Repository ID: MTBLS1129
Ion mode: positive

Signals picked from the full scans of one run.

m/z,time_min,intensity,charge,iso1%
670.779,2.62,1.0e4,1,16
652.805,2.62,1.0e4,2,65
782.408,2.62,9.8e3,3,124
710.509,2.62,8.0e3,-,-
782.908,2.62,7.7e3,-,-
679.638,2.62,7.4e3,-,-
642.483,2.62,6.9e3,-,-
924.273,2.62,6.7e3,-,-
749.392,2.62,5.9e3,-,-
642.624,2.62,5.7e3,-,-
587.434,2.62,5.2e3,-,-
671.352,2.62,5.2e3,-,-
749.225,2.62,5.0e3,3,100
587.059,2.62,4.4e3,2,59
939.084,2.62,4.2e3,-,-
562.298,2.62,3.8e3,-,-
749.727,2.62,3.6e3,-,-
993.102,2.62,3.3e3,-,-
715.355,2.62,3.1e3,-,-
671.492,2.62,3.1e3,-,-
258.130,2.62,3.0e3,-,-
899.066,2.62,2.9e3,-,-
642.194,2.62,2.9e3,-,-
712.086,2.62,2.9e3,-,-
562.168,2.62,2.7e3,2,49
642.911,2.62,2.6e3,-,-
749.055,2.62,2.4e3,-,-
207.148,2.62,3.0e3,-,-
268.107,2.62,2.3e3,-,-
457.047,2.63,2.9e3,-,-
456.847,2.64,4.0e3,-,-
646.627,2.64,3.8e3,-,-
456.645,2.64,3.7e3,-,-
177.139,2.64,3.4e3,-,-
570.806,2.64,2.9e3,-,-
646.484,2.64,2.9e3,-,-
476.856,2.64,2.4e3,-,-
677.496,2.64,4.7e3,2,103
677.355,2.64,3.6e3,-,-
646.918,2.64,2.9e3,-,-
566.049,2.64,2.7e3,-,-
477.055,2.64,2.7e3,-,-
592.935,2.64,2.6e3,-,-
593.065,2.64,2.6e3,-,-
320.125,2.65,4.9e3,-,-
790.247,2.65,4.9e3,-,-
646.772,2.65,4.0e3,-,-
565.927,2.65,3.1e3,-,-
790.078,2.65,2.9e3,3,130
754.229,2.65,2.6e3,3,72
593.185,2.65,2.5e3,-,-
790.580,2.65,2.4e3,-,-
754.065,2.65,2.4e3,3,121
508.756,2.65,1.2e4,-,-
509.257,2.65,3.0e3,-,-
677.781,2.65,2.9e3,-,-
241.995,2.65,2.6e3,-,-
518.241,2.65,2.4e3,-,-
508.502,2.66,1.1e4,2,65
678.339,2.66,3.2e3,-,-
706.535,2.66,2.9e3,-,-
371.228,2.67,1.7e4,1,16
409.182,2.67,4.0e3,-,-
362.243,2.67,3.6e3,-,-
593.706,2.67,3.3e3,-,-
593.909,2.67,4.6e3,-,-
594.109,2.67,4.0e3,-,-
728.046,2.67,3.0e3,3,71
593.712,2.67,2.8e3,-,-
742.132,2.67,2.7e3,2,50
231.910,2.68,5.2e3,-,-
667.344,2.68,2.9e3,-,-
300.199,2.68,2.9e3,2,44
241.999,2.68,2.6e3,-,-
599.394,2.68,9.0e3,1,31
585.141,2.68,7.1e3,-,-
584.807,2.68,4.0e3,-,-
701.565,2.68,3.9e3,1,32
667.091,2.68,3.4e3,-,-
699.354,2.68,3.2e3,2,44
699.105,2.68,2.3e3,-,-
701.766,2.69,7.7e3,-,-
701.965,2.69,7.3e3,-,-
584.974,2.69,6.8e3,3,71
336.192,2.69,4.8e3,-,-
702.168,2.69,4.7e3,-,-
298.044,2.69,3.6e3,-,-
702.368,2.69,3.0e3,-,-
585.475,2.69,2.6e3,-,-
377.147,2.69,2.6e3,-,-
468.755,2.69,2.4e3,2,62
876.952,2.69,2.4e3,2,73
215.125,2.69,1.7e4,-,-
387.158,2.69,4.3e3,-,-
282.907,2.69,3.6e3,-,-
627.292,2.69,3.0e3,2,74
469.009,2.69,2.4e3,-,-
147.091,2.70,1.4e4,-,-
272.186,2.70,1.2e4,1,14
450.252,2.70,5.3e3,2,54
